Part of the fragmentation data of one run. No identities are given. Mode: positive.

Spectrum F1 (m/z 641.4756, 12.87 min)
145.061 6
173.141 5
187.150 4
219.211 6
223.127 5
236.168 5
237.223 9
247.128 12
249.220 4
263.234 5
266.244 7
275.160 30
276.169 6
277.213 7
294.244 23
295.239 4
313.257 4
317.209 13
318.215 5
330.264 5
335.221 5
345.240 13
346.241 11
346.263 7
363.254 6
364.257 8
441.300 5
489.351 7
490.357 7
536.474 4
623.508 18
624.493 5
639.404 5
639.475 7
639.530 45
641.478 100

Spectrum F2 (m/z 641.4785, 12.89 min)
106.045 11
145.060 10
175.114 8
223.130 7
237.110 6
237.223 24
247.132 19
266.245 8
275.164 37
276.167 7
277.217 5
289.181 7
294.243 35
312.251 6
318.225 6
330.267 6
335.227 5
346.247 16
361.237 5
363.254 17
364.254 5
381.281 7
399.286 14
400.290 5
475.342 7
536.480 5
623.505 11
623.564 5
624.462 5
624.504 5
638.521 11
638.605 5
639.414 5
639.454 6
639.538 30
641.478 100

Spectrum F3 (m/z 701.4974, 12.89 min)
110.034 3
125.000 4
184.073 100
185.078 4
193.083 5
208.146 8
209.117 3
223.133 11
235.132 10
236.136 5
249.148 26
250.154 5
278.150 14
291.156 4
292.165 3
309.173 12
310.172 3
313.278 8
339.293 15
340.295 4
344.904 3
347.257 4
361.238 11
362.242 7
363.248 7
364.262 8
377.230 8
379.250 5
380.252 4
499.309 4
561.525 6
599.400 4
698.545 5
699.494 10
699.543 7
701.502 35

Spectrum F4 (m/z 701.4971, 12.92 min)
104.109 4
117.090 3
133.100 3
184.073 100
185.075 3
193.085 4
208.144 5
223.129 13
235.131 4
236.137 4
249.145 20
250.147 4
278.151 16
279.154 3
291.158 4
307.147 6
309.160 7
313.272 10
339.293 17
340.290 8
345.240 4
347.253 6
348.267 5
361.240 15
362.208 4
362.245 7
363.247 11
364.263 8
377.227 6
390.278 7
554.369 3
561.521 6
698.561 3
699.464 8
699.519 10
701.491 43

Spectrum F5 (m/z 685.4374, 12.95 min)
83.084 3
129.070 3
175.110 3
183.108 3
192.126 4
194.947 4
223.127 5
236.132 3
249.150 3
249.225 3
264.170 4
275.165 4
278.691 3
280.150 2
282.286 2
318.217 4
360.229 3
361.246 3
363.261 2
385.263 3
437.291 3
445.299 2
497.278 3
521.273 3
534.404 3
585.497 3
615.487 2
625.534 2
647.407 2
672.650 4
681.552 3
682.547 13
683.421 3
683.485 19
683.542 7
685.440 100

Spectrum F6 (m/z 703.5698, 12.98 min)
125.000 6
125.103 2
184.074 100
185.073 6
223.133 5
235.131 4
237.141 2
249.146 17
250.150 3
278.152 5
279.156 3
279.273 3
291.157 3
313.274 7
339.290 25
340.301 4
346.247 2
347.256 5
361.239 6
362.245 3
363.253 4
364.268 2
377.242 3
379.245 4
390.294 3
475.351 2
561.518 4
601.403 3
603.419 2
604.414 2
671.456 2
700.477 4
700.532 3
701.488 16
701.552 6
703.572 24

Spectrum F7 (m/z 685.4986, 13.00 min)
90.056 2
101.095 2
132.108 3
217.120 2
223.133 6
249.147 4
272.197 2
275.168 2
289.182 4
291.156 6
303.162 3
307.268 3
317.211 3
333.208 3
345.237 5
346.242 9
361.232 7
385.275 8
386.276 2
415.789 2
485.328 11
486.335 4
487.330 6
615.480 3
615.525 3
636.503 2
665.474 3
666.637 3
669.509 3
674.928 4
681.567 5
682.538 4
682.558 4
683.473 17
683.551 16
685.501 100

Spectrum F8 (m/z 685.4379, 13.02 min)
195.148 4
221.117 4
223.130 11
249.883 2
253.195 3
263.164 3
271.185 3
275.162 9
289.141 4
289.172 4
302.744 3
303.163 3
315.191 4
345.242 5
346.247 2
347.259 3
360.227 5
361.241 5
363.249 4
365.234 2
385.273 15
425.396 2
485.323 3
486.327 5
531.460 3
585.419 8
615.491 3
618.531 2
648.406 2
665.687 3
681.463 3
681.554 6
682.540 12
683.504 15
683.566 10
685.437 100

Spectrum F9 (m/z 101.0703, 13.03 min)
98.007 4
101.070 100

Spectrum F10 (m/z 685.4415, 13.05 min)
81.069 6
97.097 4
193.121 6
211.139 4
223.131 33
247.172 5
249.141 9
275.165 19
276.168 4
277.221 6
289.139 5
321.226 4
345.248 8
346.250 5
361.238 12
362.232 4
363.249 8
385.281 17
399.408 4
415.943 4
416.365 4
485.327 16
486.327 5
511.428 5
517.397 17
543.410 5
597.561 4
669.501 6
682.503 8
682.550 25
683.388 5
683.439 5
683.490 25
683.520 22
683.560 39
685.441 100

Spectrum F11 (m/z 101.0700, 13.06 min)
97.009 6
98.009 6
101.069 100

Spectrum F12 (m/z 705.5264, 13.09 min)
117.091 3
184.074 100
185.076 11
223.106 3
223.133 13
225.027 3
235.138 4
236.137 3
247.249 3
249.149 14
275.165 5
279.159 4
280.158 5
281.170 3
303.241 3
307.150 4
309.174 5
310.164 3
313.274 5
339.293 20
340.295 3
347.259 3
363.253 4
364.263 8
377.233 3
379.249 13
467.827 3
561.511 5
562.533 4
635.503 4
641.508 5
701.548 3
702.557 19
703.503 15
703.578 36
705.525 13

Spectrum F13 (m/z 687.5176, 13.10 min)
110.033 5
139.977 5
175.110 14
191.108 6
193.123 5
223.132 9
247.169 9
249.145 6
263.165 6
275.164 62
276.166 4
277.220 6
279.153 13
279.231 5
333.208 5
345.189 5
345.241 18
346.247 9
347.254 17
360.221 8
361.235 9
362.239 10
363.253 12
364.263 4
365.257 5
379.234 5
517.384 7
671.510 4
671.578 5
684.497 13
684.569 19
685.379 6
685.436 63
685.501 90
685.561 21
687.519 100

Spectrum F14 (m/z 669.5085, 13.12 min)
97.072 2
111.121 2
145.101 2
149.097 2
180.114 3
207.136 2
217.130 2
223.132 3
247.169 2
263.162 3
264.164 5
264.274 2
275.162 4
277.226 3
277.287 2
289.181 2
307.191 2
308.260 2
313.221 2
317.214 2
362.243 2
363.176 2
364.257 5
374.108 2
531.448 2
550.499 3
587.502 2
613.516 2
631.532 2
634.573 2
665.969 3
666.488 2
666.559 3
667.422 2
667.497 19
669.510 100

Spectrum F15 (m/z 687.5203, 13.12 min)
193.122 9
194.134 6
223.133 14
239.132 5
249.148 5
259.203 5
263.142 5
265.142 4
265.278 5
275.164 75
276.167 11
277.181 9
279.160 22
280.162 5
289.183 7
291.156 12
303.198 6
313.738 4
316.197 6
333.204 5
345.239 16
346.250 20
347.254 10
348.263 9
361.238 18
362.246 6
364.241 5
485.323 6
517.389 11
518.383 5
627.466 6
684.497 19
684.560 18
685.439 73
685.503 100
687.519 81

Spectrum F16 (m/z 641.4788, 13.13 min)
93.071 5
133.106 8
145.062 6
148.119 4
173.117 4
198.138 4
233.223 5
246.766 4
247.139 16
247.166 6
249.145 8
275.164 28
276.167 5
279.235 6
317.221 7
319.229 8
335.234 4
338.262 5
345.241 13
346.253 10
347.253 9
363.251 11
458.849 4
489.365 13
503.194 4
528.473 7
605.507 4
612.480 4
623.532 6
638.524 4
638.629 7
639.444 12
639.490 17
639.534 34
639.939 5
641.481 100

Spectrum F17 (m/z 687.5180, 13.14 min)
81.030 5
173.143 4
223.132 13
233.177 4
235.134 9
247.163 4
249.137 5
275.163 49
276.169 9
277.143 5
277.170 8
279.159 14
291.160 10
293.175 5
303.202 6
306.179 5
333.209 6
345.238 12
346.245 19
347.260 11
348.256 4
360.227 5
361.240 13
363.250 13
365.271 12
517.395 14
518.393 8
557.424 4
585.419 5
683.561 7
684.493 15
684.557 7
685.352 6
685.438 32
685.500 70
687.518 100

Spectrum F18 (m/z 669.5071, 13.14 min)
133.108 2
137.095 2
139.076 1
161.145 2
194.131 2
247.172 1
250.148 1
261.145 2
265.294 1
269.262 1
275.159 4
302.218 2
303.160 2
307.261 3
308.259 2
317.249 1
333.196 1
337.162 1
339.224 1
345.240 2
347.261 3
363.247 2
364.217 1
364.262 2
417.373 2
489.502 1
603.536 2
648.620 2
652.510 1
653.507 2
666.468 2
666.633 1
666.729 2
667.492 7
667.562 3
669.508 100

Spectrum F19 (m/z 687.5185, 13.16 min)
165.089 4
223.131 6
235.131 7
247.167 4
249.148 13
275.164 58
276.174 8
279.160 21
291.155 12
292.162 4
293.176 6
303.225 3
345.236 18
346.251 19
347.256 5
348.262 4
361.235 8
362.241 5
363.253 17
364.257 5
365.268 5
385.273 5
517.389 10
518.381 4
531.400 5
626.463 3
667.532 4
683.552 4
684.494 10
684.563 9
684.625 4
685.298 4
685.435 37
685.501 85
685.639 4
687.516 100

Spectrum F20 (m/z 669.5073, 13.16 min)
81.029 1
99.082 2
121.102 1
132.101 1
175.105 2
205.122 1
207.140 3
215.180 1
223.120 2
249.153 2
273.142 1
275.162 4
293.053 2
307.260 2
317.204 1
325.283 1
345.225 2
347.248 2
347.287 2
361.999 1
363.245 2
364.260 5
402.243 1
441.354 1
547.549 2
570.421 2
604.521 2
614.537 1
632.515 1
637.521 1
649.537 3
666.466 3
666.560 2
666.711 1
667.491 12
669.508 100

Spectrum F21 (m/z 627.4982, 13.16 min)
81.030 1
123.112 1
139.150 1
150.138 1
151.144 2
223.130 2
233.154 3
252.232 2
275.167 1
277.210 2
279.145 2
295.234 2
307.267 1
309.281 2
312.323 1
318.222 3
319.232 3
331.186 1
345.232 2
346.245 5
347.259 3
449.851 2
531.423 2
532.127 2
537.445 2
576.249 2
585.496 2
594.515 2
608.573 2
611.498 2
612.499 2
624.471 4
624.532 2
625.395 6
625.481 32
627.493 100

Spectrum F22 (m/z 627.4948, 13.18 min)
83.051 2
95.086 3
124.052 2
137.138 2
145.099 3
151.147 3
159.126 2
179.144 2
192.147 2
239.185 2
247.176 3
261.224 2
266.020 2
275.162 3
284.257 2
307.267 4
312.294 3
313.267 2
318.220 4
319.223 9
320.185 2
322.249 2
331.265 2
346.246 2
371.101 3
375.264 2
537.418 2
591.551 2
611.491 2
612.499 2
624.467 3
624.570 2
624.638 3
625.410 5
625.480 37
627.496 100

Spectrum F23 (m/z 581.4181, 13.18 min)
81.068 10
83.081 10
121.058 8
135.114 8
149.100 12
155.106 9
183.103 8
185.137 8
193.119 9
201.088 100
202.087 13
223.132 8
226.109 8
251.241 10
264.273 17
275.161 68
276.167 35
278.269 9
300.278 8
345.118 8
345.251 10
353.211 10
372.240 15
373.221 8
384.253 10
413.358 10
453.264 14
501.483 9
539.436 17
562.541 12
562.576 10
578.430 14
578.523 13
579.501 15
579.550 8
579.691 8

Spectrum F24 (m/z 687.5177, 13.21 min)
175.111 3
179.102 4
193.121 4
194.130 3
221.111 4
223.128 19
235.132 4
263.130 4
275.165 35
276.166 8
277.179 5
279.158 45
280.160 6
291.156 15
293.169 3
345.211 5
345.242 11
346.247 24
347.251 9
348.268 5
361.244 5
362.242 9
363.246 13
364.253 5
365.266 4
517.386 7
518.392 4
533.377 3
585.409 4
586.411 4
684.456 5
684.553 25
685.437 20
685.500 70
685.663 5
687.517 100

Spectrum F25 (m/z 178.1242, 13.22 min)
91.052 9
139.022 6
155.969 11
178.125 100

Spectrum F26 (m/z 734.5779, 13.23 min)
86.096 2
101.069 6
101.093 2
125.000 4
127.110 2
166.062 3
173.114 2
184.074 100
185.076 10
186.079 2
249.148 2
261.192 2
277.177 4
279.196 3
285.209 2
313.195 3
326.748 5
336.222 2
337.197 2
339.286 7
347.272 4
361.237 3
361.287 2
363.254 2
367.168 2
379.243 3
414.653 3
591.572 2
673.601 2
731.186 3
731.597 5
731.975 2
732.019 3
732.549 10
732.654 3
734.569 67

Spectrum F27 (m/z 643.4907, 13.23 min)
108.085 9
138.059 9
149.136 8
176.118 11
205.089 7
221.116 8
245.073 7
247.128 20
249.148 32
261.124 8
262.255 9
275.162 59
277.214 8
279.232 16
307.958 8
317.219 8
318.220 8
339.262 8
345.248 11
355.083 8
358.346 7
361.239 8
364.201 8
369.346 8
403.366 7
426.256 7
435.304 15
529.402 7
578.582 13
605.437 11
640.401 8
640.521 21
641.474 23
641.535 26
641.577 14
643.494 100

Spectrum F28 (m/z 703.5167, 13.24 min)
115.078 5
125.052 4
184.075 100
185.072 5
223.129 8
235.133 6
236.149 8
249.147 8
251.126 5
275.162 7
278.122 4
279.153 8
291.725 5
307.156 5
313.283 4
325.181 4
339.293 24
346.256 5
347.261 6
349.276 5
363.250 13
365.273 6
378.228 4
379.240 5
390.282 4
436.285 4
495.224 5
561.527 12
699.517 7
699.563 9
700.485 14
700.521 19
700.590 12
701.524 42
701.560 38
703.507 47

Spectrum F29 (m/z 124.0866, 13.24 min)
107.084 2
124.087 100

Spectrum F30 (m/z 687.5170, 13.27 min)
144.110 7
184.074 7
194.132 13
223.138 12
235.137 19
245.987 9
249.143 15
253.138 7
260.736 7
263.237 11
275.165 62
276.166 8
279.159 26
280.166 14
287.202 6
291.162 7
293.172 14
318.258 9
345.198 7
345.239 9
346.251 29
347.260 16
361.239 10
363.253 7
364.247 9
387.286 8
389.235 8
485.369 7
684.441 15
684.492 17
684.543 17
684.575 19
685.379 7
685.511 82
685.575 13
687.516 100

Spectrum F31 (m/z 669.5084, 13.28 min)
119.047 2
119.089 2
123.116 2
151.151 3
167.096 3
191.124 3
193.780 2
215.151 2
233.177 2
241.188 2
243.190 2
247.173 2
256.176 3
260.139 3
261.145 2
264.273 8
275.164 6
292.295 2
307.327 2
318.248 2
329.240 2
329.335 3
330.267 2
350.357 3
400.298 3
419.410 3
458.430 2
529.501 4
565.048 2
595.163 2
630.499 2
636.505 2
666.626 3
667.491 9
667.556 5
669.509 100

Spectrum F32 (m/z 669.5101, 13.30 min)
101.070 1
111.117 1
158.105 1
188.138 2
193.122 2
194.126 1
237.046 1
247.096 1
254.181 2
264.269 3
275.165 3
289.174 3
303.844 2
307.271 2
336.184 2
338.274 1
345.144 2
352.296 2
361.324 1
363.237 1
364.226 1
432.334 1
467.376 1
483.483 2
505.431 1
507.443 2
569.420 2
576.506 1
585.421 1
603.526 1
604.530 2
648.623 4
654.491 2
666.572 2
667.497 9
669.510 100

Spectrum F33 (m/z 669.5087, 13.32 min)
125.092 1
157.101 1
167.115 1
175.106 1
203.024 1
222.749 1
223.130 2
225.166 1
249.150 1
263.162 1
264.271 2
275.164 2
277.218 1
291.197 1
301.178 1
303.197 1
307.317 1
317.207 1
362.244 1
364.230 1
375.346 1
471.429 1
518.428 1
529.503 1
547.545 1
575.530 2
586.512 1
598.468 1
631.547 1
650.666 1
666.562 2
666.650 1
667.491 5
667.526 5
667.572 2
669.509 100

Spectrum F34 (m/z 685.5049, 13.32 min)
95.086 7
179.004 7
188.238 6
191.106 13
193.091 6
223.133 17
224.149 8
235.128 9
249.146 16
275.162 96
276.137 6
279.166 6
280.160 10
289.172 6
291.160 21
303.236 7
309.280 6
345.241 19
346.248 33
347.256 14
359.225 9
360.225 6
361.240 11
362.246 10
363.252 15
378.245 9
387.304 7
445.289 10
517.392 8
604.393 8
647.400 7
681.541 9
682.548 26
683.525 36
683.565 43
685.504 100

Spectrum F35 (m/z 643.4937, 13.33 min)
81.067 11
146.105 11
161.130 14
175.107 14
195.103 12
219.136 14
221.111 10
235.137 37
247.130 27
247.172 10
248.133 15
249.149 42
259.204 15
264.252 13
275.164 100
295.243 12
317.211 13
319.232 12
345.237 15
346.243 33
347.259 33
350.272 11
363.228 11
363.255 12
379.254 11
392.259 16
475.337 15
576.483 11
607.463 12
623.554 23
640.449 13
640.537 52
641.477 37
641.507 52
641.548 35
643.487 72

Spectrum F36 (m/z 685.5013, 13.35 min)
175.109 4
191.107 4
192.111 3
219.136 3
223.133 19
235.134 3
236.141 5
249.146 11
263.157 4
275.162 78
276.164 9
277.142 14
289.138 4
289.183 9
291.159 29
292.172 4
303.231 5
345.241 39
346.245 28
347.259 6
348.255 4
361.233 12
362.242 9
363.251 12
445.297 5
446.304 5
517.388 18
518.393 7
560.405 3
573.405 5
585.419 4
681.547 5
682.467 3
682.545 16
683.523 16
685.502 100

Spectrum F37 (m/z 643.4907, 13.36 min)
82.072 15
86.060 7
101.069 9
123.119 11
175.111 9
180.107 9
194.127 11
207.097 12
221.121 16
235.132 34
247.131 66
248.135 30
249.144 66
275.162 100
276.166 11
277.162 13
317.214 15
318.218 20
319.220 16
337.235 10
345.246 24
346.249 38
347.257 30
348.248 10
389.176 8
431.342 10
473.283 8
475.342 9
489.362 12
576.498 10
639.531 13
640.442 8
640.529 16
641.489 42
641.548 44
643.495 90

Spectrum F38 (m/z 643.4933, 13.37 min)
193.124 12
221.122 25
222.124 9
235.133 36
246.202 7
247.131 56
248.134 13
249.144 31
250.148 11
263.159 7
264.178 10
275.161 100
276.166 16
307.268 9
308.208 7
317.206 17
318.218 24
319.223 9
336.228 12
345.242 43
346.251 28
347.251 22
363.242 7
430.393 8
475.340 29
476.340 7
489.364 9
491.363 15
517.401 7
576.491 8
578.515 8
640.404 14
640.534 33
641.495 36
641.548 59
643.492 88

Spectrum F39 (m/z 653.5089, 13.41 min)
110.035 3
117.062 3
157.074 4
163.146 3
165.089 3
179.032 4
179.106 3
181.160 4
217.042 4
247.131 5
273.184 5
275.175 4
275.202 3
287.203 4
290.178 3
307.261 3
309.290 3
326.274 3
344.235 10
345.242 5
346.248 12
347.250 5
369.211 3
383.222 3
395.291 4
439.288 5
463.346 3
514.552 3
597.453 3
635.565 4
647.519 4
650.490 12
650.559 6
651.494 49
653.517 100

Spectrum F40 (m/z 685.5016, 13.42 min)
110.033 2
175.110 6
191.106 3
194.127 8
223.131 8
235.132 4
236.140 2
247.174 2
249.148 21
250.148 3
259.199 2
275.163 87
276.166 14
277.142 21
278.147 2
289.177 4
291.156 30
292.160 5
303.231 3
331.189 2
345.241 22
346.247 29
347.257 10
348.258 2
361.236 16
362.242 12
363.252 17
364.259 3
365.261 2
445.262 2
445.291 3
517.390 24
518.392 9
682.548 4
683.552 12
685.503 100

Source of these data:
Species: Mus musculus
Acquired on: maXis
Strain: C57Bl/6
Method: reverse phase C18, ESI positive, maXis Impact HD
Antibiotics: none
Health: obese no IgA
Material: feces
Extract: ethanol-water (9:1)
Time: 11 months
Genotype: Iga knockout
Treatment: high-fat diet
Study: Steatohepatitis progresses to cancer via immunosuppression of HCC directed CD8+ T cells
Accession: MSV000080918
